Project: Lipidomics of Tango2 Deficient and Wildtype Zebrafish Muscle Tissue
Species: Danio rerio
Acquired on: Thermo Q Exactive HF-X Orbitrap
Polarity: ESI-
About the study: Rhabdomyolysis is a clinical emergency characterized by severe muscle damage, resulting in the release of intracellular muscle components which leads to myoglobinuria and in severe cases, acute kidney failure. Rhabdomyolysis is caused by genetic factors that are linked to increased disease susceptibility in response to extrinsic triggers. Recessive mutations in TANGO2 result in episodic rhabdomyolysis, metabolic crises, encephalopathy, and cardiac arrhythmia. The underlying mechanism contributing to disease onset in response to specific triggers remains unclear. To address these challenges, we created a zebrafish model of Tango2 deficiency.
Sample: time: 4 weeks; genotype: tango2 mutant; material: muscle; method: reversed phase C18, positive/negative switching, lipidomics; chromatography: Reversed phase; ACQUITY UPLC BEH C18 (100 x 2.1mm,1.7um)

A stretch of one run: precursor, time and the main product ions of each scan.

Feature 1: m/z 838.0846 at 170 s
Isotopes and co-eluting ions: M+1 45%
major (15 to 50%): 60.9203, 60.9236, 247.7908, 247.8677, 371.9482, 702.5493, 704.5315 | dominant (over 50%): 838.0905

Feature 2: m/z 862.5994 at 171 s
dominant (over 50%): 113.0882, 125.9050, 213.0144, 546.6163

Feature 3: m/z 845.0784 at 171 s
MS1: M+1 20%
major (15 to 50%): 62.9623, 90.0746, 228.7839, 253.9263, 256.1077, 330.3587, 442.3982 | dominant (over 50%): 60.9216, 701.6893, 845.0701

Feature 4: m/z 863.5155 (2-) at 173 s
major (15 to 50%): 118.8271, 201.6829, 215.1312, 224.6937, 629.0391, 645.4534, 917.0110 | dominant (over 50%): 216.8641, 216.8915, 435.0201

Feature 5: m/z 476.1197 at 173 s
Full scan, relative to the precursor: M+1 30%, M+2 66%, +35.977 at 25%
trace (up to 4%): 60.8977, 78.9583, 140.0113, 214.0496, 476.1209 | minor (4 to 15%): 141.8675, 155.8831, 157.8626, 168.8910, 196.0377, 215.0948, 215.1215 | major (15 to 50%): 125.8724, 126.8803 | dominant (over 50%): 279.2335, 403.0907

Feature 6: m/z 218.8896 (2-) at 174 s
minor (4 to 15%): 100.1688, 132.9908, 152.3060, 175.0377, 179.0111, 224.6074 | major (15 to 50%): 60.8108, 160.8413, 170.9872, 178.9932, 190.9922, 198.9821 | dominant (over 50%): 174.9893, 199.0004, 215.4481

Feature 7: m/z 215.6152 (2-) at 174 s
trace (up to 4%): 52.0155, 68.2588, 73.2935, 77.1238, 138.2648, 159.0416, 159.1546, 167.0076 | minor (4 to 15%): 60.5709, 96.5579, 126.8801, 128.9950, 153.1278, 166.9917, 171.1025, 182.8612, 195.0053, 197.1178, 219.0553 | major (15 to 50%): 157.8622, 194.9870 | dominant (over 50%): 125.8725

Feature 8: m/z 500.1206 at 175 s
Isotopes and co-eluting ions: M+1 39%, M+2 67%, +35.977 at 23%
trace (up to 4%): 60.9242, 159.8782, 303.2338 | minor (4 to 15%): 141.8677, 155.8831, 168.8914 | major (15 to 50%): 126.8804, 157.8624 | dominant (over 50%): 125.8725, 427.0906

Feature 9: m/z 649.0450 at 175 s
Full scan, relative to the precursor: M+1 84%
trace (up to 4%): 213.0139, 233.1947, 347.0110, 367.0178, 387.0229, 511.2047, 521.0203, 529.6509, 580.0514, 629.0421 | minor (4 to 15%): 215.2558 | major (15 to 50%): 435.0227 | dominant (over 50%): 649.0462

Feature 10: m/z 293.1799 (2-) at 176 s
trace (up to 4%): 244.9838, 252.9896, 272.9973 | minor (4 to 15%): 217.4771 | dominant (over 50%): 96.9592, 293.1798

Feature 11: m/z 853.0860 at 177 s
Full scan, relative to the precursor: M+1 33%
minor (4 to 15%): 152.0229, 245.9984, 505.1677, 553.4359 | major (15 to 50%): 213.0139 | dominant (over 50%): 853.0901

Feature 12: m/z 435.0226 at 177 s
trace (up to 4%): 78.9579, 124.0064, 152.9951, 215.9039, 215.9307, 255.2338, 307.0000, 311.1539, 327.0058, 347.0106, 367.0194, 374.9857, 395.0092, 415.0220 | dominant (over 50%): 435.0232

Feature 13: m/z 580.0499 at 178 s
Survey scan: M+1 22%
trace (up to 4%): 60.9161, 78.9580, 215.0544, 215.0807, 355.2654, 471.0271, 491.0460, 511.0486, 540.0358, 559.0383, 560.0400 | minor (4 to 15%): 367.0356 | dominant (over 50%): 580.0503

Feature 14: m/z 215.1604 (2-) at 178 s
minor (4 to 15%): 56.9170, 60.5736, 84.7697, 94.5880, 126.8805, 147.0050, 164.9948, 167.0084, 171.1028, 197.1179, 225.6913 | major (15 to 50%): 116.9947, 128.9949, 153.1279, 157.8624, 159.0419, 166.9924, 182.8598, 195.0065, 219.0872 | dominant (over 50%): 125.8725, 194.9885

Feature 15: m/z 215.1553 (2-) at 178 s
minor (4 to 15%): 71.9173, 78.0253, 81.0036, 81.1518, 85.5562, 109.9721, 159.0416, 164.9963, 171.1030, 171.1395, 174.9995, 197.1183 | major (15 to 50%): 60.7961, 128.9951, 153.1281, 157.8629, 166.9916, 182.8591, 195.0071 | dominant (over 50%): 125.8725, 194.9876

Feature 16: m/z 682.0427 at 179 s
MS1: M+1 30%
trace (up to 4%): 163.8252, 211.0499, 229.0098, 244.0970, 257.1093, 284.0906, 619.5398 | minor (4 to 15%): 219.0793, 219.1038, 239.0109, 650.0541 | major (15 to 50%): 143.0108, 213.0145, 682.0428 | dominant (over 50%): 453.0338

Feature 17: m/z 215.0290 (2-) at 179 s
minor (4 to 15%): 51.4100, 60.5748, 62.0024, 116.9945, 117.4850, 153.1277, 170.1368, 175.0004, 201.3478, 219.4706 | major (15 to 50%): 60.5718, 128.9949, 157.8625, 159.0424, 171.1022, 195.0069, 197.1174, 219.1013 | dominant (over 50%): 125.8725, 166.9926, 182.8597, 194.9870

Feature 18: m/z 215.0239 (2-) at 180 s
minor (4 to 15%): 62.6608, 67.9599, 79.0955, 82.5190, 85.8206, 96.9586, 116.9950, 131.5454, 167.0063, 172.0179, 186.9993 | major (15 to 50%): 60.8043, 128.9948, 153.1272, 157.8627, 171.1015, 195.0059, 197.1173 | dominant (over 50%): 125.8725, 166.9924, 182.8591, 194.9871

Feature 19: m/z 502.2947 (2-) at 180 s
trace (up to 4%): 157.8797, 242.6293, 295.4565, 332.8335, 459.5278, 465.3889 | minor (4 to 15%): 60.8043, 125.8730, 143.8647, 170.8884, 196.0383, 214.0503, 215.4666, 277.2184, 430.0941, 502.2965 | major (15 to 50%): 128.8774, 159.8587, 215.4931 | dominant (over 50%): 127.8696, 305.2494, 429.0879

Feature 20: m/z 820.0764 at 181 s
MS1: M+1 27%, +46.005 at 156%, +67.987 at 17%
minor (4 to 15%): 60.8160, 82.4451, 86.2080, 131.8136, 173.6454, 554.1571 | major (15 to 50%): 60.8129 | dominant (over 50%): 215.4485, 820.0787

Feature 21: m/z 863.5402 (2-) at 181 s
minor (4 to 15%): 149.7422, 172.4783, 261.2620, 293.9617, 301.6554, 371.4041, 650.0574 | major (15 to 50%): 435.0182 | dominant (over 50%): 215.2049

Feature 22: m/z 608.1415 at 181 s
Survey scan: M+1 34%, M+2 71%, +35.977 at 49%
trace (up to 4%): 65.9323, 65.9448, 71.0130, 96.0743, 97.9599, 112.9845, 126.8810, 429.0881, 505.9808 | minor (4 to 15%): 60.9071, 155.8835, 209.8947, 301.7043 | major (15 to 50%): 157.8625, 196.8861, 210.9394, 215.0647 | dominant (over 50%): 125.8725

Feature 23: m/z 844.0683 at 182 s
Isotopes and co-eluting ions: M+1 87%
dominant (over 50%): 125.0217, 235.2655, 257.9426, 498.7514, 706.4379

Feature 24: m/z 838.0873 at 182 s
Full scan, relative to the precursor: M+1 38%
minor (4 to 15%): 80.9288, 290.1139, 296.1000, 520.6854 | major (15 to 50%): 838.0867 | dominant (over 50%): 215.7660

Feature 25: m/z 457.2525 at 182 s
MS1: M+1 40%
trace (up to 4%): 78.9582, 152.9954, 205.1595, 289.0294, 348.9901, 376.9915, 396.9866, 416.9931, 441.2230 | minor (4 to 15%): 189.1277, 215.7568 | dominant (over 50%): 457.2521

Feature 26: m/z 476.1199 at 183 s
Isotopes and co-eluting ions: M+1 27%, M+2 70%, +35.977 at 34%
trace (up to 4%): 159.8771, 476.1201 | minor (4 to 15%): 141.8677, 155.8833, 157.8626, 168.8912, 279.2336 | major (15 to 50%): 126.8803 | dominant (over 50%): 125.8725, 403.0907

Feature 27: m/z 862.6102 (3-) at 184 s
minor (4 to 15%): 869.8392 | major (15 to 50%): 582.3825 | dominant (over 50%): 215.5694, 215.5960

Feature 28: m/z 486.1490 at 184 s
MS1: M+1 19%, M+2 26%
minor (4 to 15%): 76.9523, 78.0386, 87.9248, 122.8936, 123.9014, 141.9127, 152.9954, 178.9201 | major (15 to 50%): 103.9196, 148.9095, 413.1199 | dominant (over 50%): 180.9355, 369.1302

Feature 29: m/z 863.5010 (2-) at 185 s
major (15 to 50%): 131.5456, 298.5553, 436.5068, 439.7057, 512.2661, 650.0637, 682.0410, 824.2745 | dominant (over 50%): 218.9743, 219.0003, 435.0197

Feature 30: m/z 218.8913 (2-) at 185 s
minor (4 to 15%): 67.3471, 91.3373, 101.3704, 142.9927, 190.6995 | major (15 to 50%): 60.7009, 60.7040, 129.8667, 132.9897, 170.9878, 175.0377, 178.9920, 190.9921, 216.4125 | dominant (over 50%): 174.9895, 198.9822, 198.9999, 216.3869

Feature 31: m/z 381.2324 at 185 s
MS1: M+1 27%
trace (up to 4%): 68.0034, 79.9563, 94.8660, 122.9748, 154.0531, 178.0472, 208.0751, 240.0663, 283.8136, 320.9927, 340.9864, 361.0084 | major (15 to 50%): 96.9592 | dominant (over 50%): 381.2324

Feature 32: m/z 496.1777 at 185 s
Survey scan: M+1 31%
minor (4 to 15%): 114.9480, 217.9206 | major (15 to 50%): 233.9699, 277.2179, 379.1590, 423.1491 | dominant (over 50%): 146.9745, 190.9648

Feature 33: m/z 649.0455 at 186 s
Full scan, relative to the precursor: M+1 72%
trace (up to 4%): 137.8255, 154.0617, 213.0142, 235.0451, 327.0014, 339.8495, 347.0112, 367.0245, 387.0285, 503.2184, 580.0507, 629.0433, 635.6209 | minor (4 to 15%): 218.9933 | major (15 to 50%): 435.0229 | dominant (over 50%): 649.0465

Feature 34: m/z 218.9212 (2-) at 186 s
minor (4 to 15%): 53.9049, 57.1561, 60.9282, 60.9312, 72.4275, 79.1698, 86.3942, 132.9900, 135.0245, 171.0043, 173.6919, 175.0380, 179.0101, 190.9926, 193.0479 | major (15 to 50%): 170.9874, 174.9895, 178.9927, 198.9825, 199.0007 | dominant (over 50%): 215.0137

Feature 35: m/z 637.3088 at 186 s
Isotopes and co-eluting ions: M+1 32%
minor (4 to 15%): 89.0815, 95.9762, 124.0326, 585.6083 | dominant (over 50%): 78.9581, 637.3065

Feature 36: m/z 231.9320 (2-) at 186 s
minor (4 to 15%): 60.5837, 82.4434, 85.9457, 113.9408, 141.9358, 147.9462, 156.9517, 157.9303, 218.9221 | major (15 to 50%): 84.9376, 100.9326, 116.9277, 129.9358, 142.9432, 143.9509, 144.9230, 218.6625 | dominant (over 50%): 99.9249, 115.9198, 175.9416, 186.9336, 187.9418

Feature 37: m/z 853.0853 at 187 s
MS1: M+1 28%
minor (4 to 15%): 215.1492, 437.1082 | major (15 to 50%): 213.0146 | dominant (over 50%): 853.0903

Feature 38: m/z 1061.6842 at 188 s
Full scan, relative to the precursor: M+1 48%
minor (4 to 15%): 255.2599, 339.0786 | major (15 to 50%): 216.8374, 480.3130, 506.3233 | dominant (over 50%): 216.8624, 255.2328, 281.2494

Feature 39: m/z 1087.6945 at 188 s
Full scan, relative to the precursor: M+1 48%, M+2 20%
minor (4 to 15%): 91.8806 | major (15 to 50%): 506.3261, 703.7260 | dominant (over 50%): 281.2488

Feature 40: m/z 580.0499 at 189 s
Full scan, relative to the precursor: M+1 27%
trace (up to 4%): 60.9201, 78.9578, 102.0460, 215.0795, 347.0287, 491.0467, 559.0376, 560.0435 | minor (4 to 15%): 215.0532, 367.0351 | dominant (over 50%): 580.0502

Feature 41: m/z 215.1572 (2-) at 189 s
minor (4 to 15%): 59.0131, 60.5719, 60.5748, 63.1569, 116.9943, 159.0415, 164.8523, 167.0101, 190.2199 | major (15 to 50%): 125.0962, 128.9950, 153.1281, 157.8627, 171.1022, 182.8581, 195.0069, 197.1184, 219.0840, 219.1100 | dominant (over 50%): 125.8725, 166.9920, 194.9874

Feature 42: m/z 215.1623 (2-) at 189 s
minor (4 to 15%): 65.0044, 67.7176, 96.5427, 132.8721, 162.4801 | major (15 to 50%): 60.6309, 60.6339, 116.9948, 128.9950, 153.1283, 157.8625, 159.0418, 171.1024, 182.8595, 195.0062, 197.1181, 215.1647, 217.4721 | dominant (over 50%): 125.8726, 166.9919, 194.9872, 217.4975

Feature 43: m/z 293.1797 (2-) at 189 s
trace (up to 4%): 60.6316, 217.4636, 233.0049, 272.9957 | minor (4 to 15%): 217.4903, 252.9888 | dominant (over 50%): 96.9591, 293.1798

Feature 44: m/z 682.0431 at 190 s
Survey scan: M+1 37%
trace (up to 4%): 50.9465, 244.1991, 285.1278 | minor (4 to 15%): 60.9302, 92.9949, 179.1882, 229.0089, 447.1366, 650.0593, 653.3075 | major (15 to 50%): 143.0107, 213.0143 | dominant (over 50%): 78.9581, 215.0305, 453.0340, 682.0428

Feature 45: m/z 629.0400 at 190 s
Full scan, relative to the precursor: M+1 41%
trace (up to 4%): 60.9265, 103.1225, 173.2026, 239.9724, 347.0102, 521.0266, 609.0374 | dominant (over 50%): 629.0396

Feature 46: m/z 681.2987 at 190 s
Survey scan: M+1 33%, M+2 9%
minor (4 to 15%): 67.9444, 75.0522, 143.0103, 228.1644, 229.0116, 285.1266, 322.3259, 354.8118, 383.2610, 447.1353, 649.0508 | major (15 to 50%): 60.9250, 213.0143, 452.0385, 653.3029, 681.2988 | dominant (over 50%): 78.9580, 453.0332

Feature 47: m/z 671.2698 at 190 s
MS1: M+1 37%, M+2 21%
dominant (over 50%): 92.0935, 97.8743, 181.8134, 401.2227, 671.2694

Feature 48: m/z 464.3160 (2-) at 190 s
trace (up to 4%): 70.8728, 78.6738, 98.3204, 110.9580, 178.6219, 187.8915, 223.9277, 245.9139, 353.1633, 444.9890 | minor (4 to 15%): 60.7689, 60.7722, 196.0391, 215.6903 | major (15 to 50%): 168.0428, 215.7160, 267.2335, 375.2332 | dominant (over 50%): 78.9580, 464.3167

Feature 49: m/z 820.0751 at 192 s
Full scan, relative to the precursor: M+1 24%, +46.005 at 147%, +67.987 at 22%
minor (4 to 15%): 182.8779 | major (15 to 50%): 60.9221, 60.9261, 60.9294, 253.2012, 702.6883 | dominant (over 50%): 820.0708

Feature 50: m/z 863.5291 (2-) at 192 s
minor (4 to 15%): 158.6535, 173.6072, 215.3569, 428.2969, 1680.5157 | dominant (over 50%): 215.3811

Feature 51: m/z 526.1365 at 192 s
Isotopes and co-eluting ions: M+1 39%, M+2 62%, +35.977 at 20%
trace (up to 4%): 59.0127, 126.0563, 285.2599, 421.2658, 444.0288, 526.1400 | minor (4 to 15%): 78.9581, 141.8675, 155.8836, 159.8780, 168.8913, 217.7755, 217.8022, 329.2491, 453.1797 | major (15 to 50%): 126.8802, 157.8622 | dominant (over 50%): 125.8724, 453.1068

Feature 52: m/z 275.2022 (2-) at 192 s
trace (up to 4%): 56.3518, 60.6186, 80.0645, 80.5368, 83.0490, 91.5843, 107.5005, 132.3154, 177.1635, 214.9920, 222.1654, 226.9925, 231.0088, 234.9785, 235.0014, 257.1907, 273.1884 | minor (4 to 15%): 59.0129, 217.7693, 231.2115, 254.9882 | dominant (over 50%): 275.2023

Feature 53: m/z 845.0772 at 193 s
minor (4 to 15%): 62.6075, 64.8332, 65.7016, 65.7052, 391.0310, 619.6106 | major (15 to 50%): 60.8375, 215.3085, 845.0750 | dominant (over 50%): 215.3336

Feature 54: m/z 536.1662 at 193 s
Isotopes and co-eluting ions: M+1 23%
major (15 to 50%): 60.9267, 122.8938, 123.9143, 131.9525, 232.1661, 307.2646, 308.2690, 417.1332, 463.1338 | dominant (over 50%): 148.9091, 180.9362, 419.1464

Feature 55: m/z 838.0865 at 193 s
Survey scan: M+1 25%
major (15 to 50%): 62.8973, 93.8943, 124.8481, 217.0669, 293.9175, 312.3012, 736.6724 | dominant (over 50%): 217.0920, 838.0828

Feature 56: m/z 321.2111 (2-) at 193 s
trace (up to 4%): 54.5476, 55.2968, 55.8973, 60.6532, 74.0953, 161.9153, 209.0155, 216.9895, 240.9896, 252.9882, 254.9857, 259.2092, 281.0068, 339.0095 | minor (4 to 15%): 217.0719, 277.2183, 300.9923 | major (15 to 50%): 96.9592 | dominant (over 50%): 321.2109

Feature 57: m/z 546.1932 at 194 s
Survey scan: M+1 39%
minor (4 to 15%): 114.9484, 119.8508, 187.9102, 217.9202, 235.9323 | major (15 to 50%): 103.9193, 152.9953, 429.1754 | dominant (over 50%): 146.9743, 190.9648, 215.9289

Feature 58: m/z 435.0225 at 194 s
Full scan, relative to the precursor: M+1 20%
trace (up to 4%): 78.9580, 124.0061, 158.9511, 215.7858, 215.8127, 255.2331, 327.0050, 347.0114, 367.0206, 374.9922, 395.0064, 415.0154 | minor (4 to 15%): 152.9950 | dominant (over 50%): 435.0232

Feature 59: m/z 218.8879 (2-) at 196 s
minor (4 to 15%): 50.6714, 63.9390, 73.7817, 74.1072, 92.5462, 135.0243, 152.9953, 154.9921, 175.0369, 179.0092 | major (15 to 50%): 60.8729, 132.9902, 170.9869, 174.9896, 178.9925, 190.9933, 198.9818, 215.1640 | dominant (over 50%): 198.9994, 215.1896

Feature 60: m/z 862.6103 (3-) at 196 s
minor (4 to 15%): 189.1651 | major (15 to 50%): 215.4530 | dominant (over 50%): 215.4268
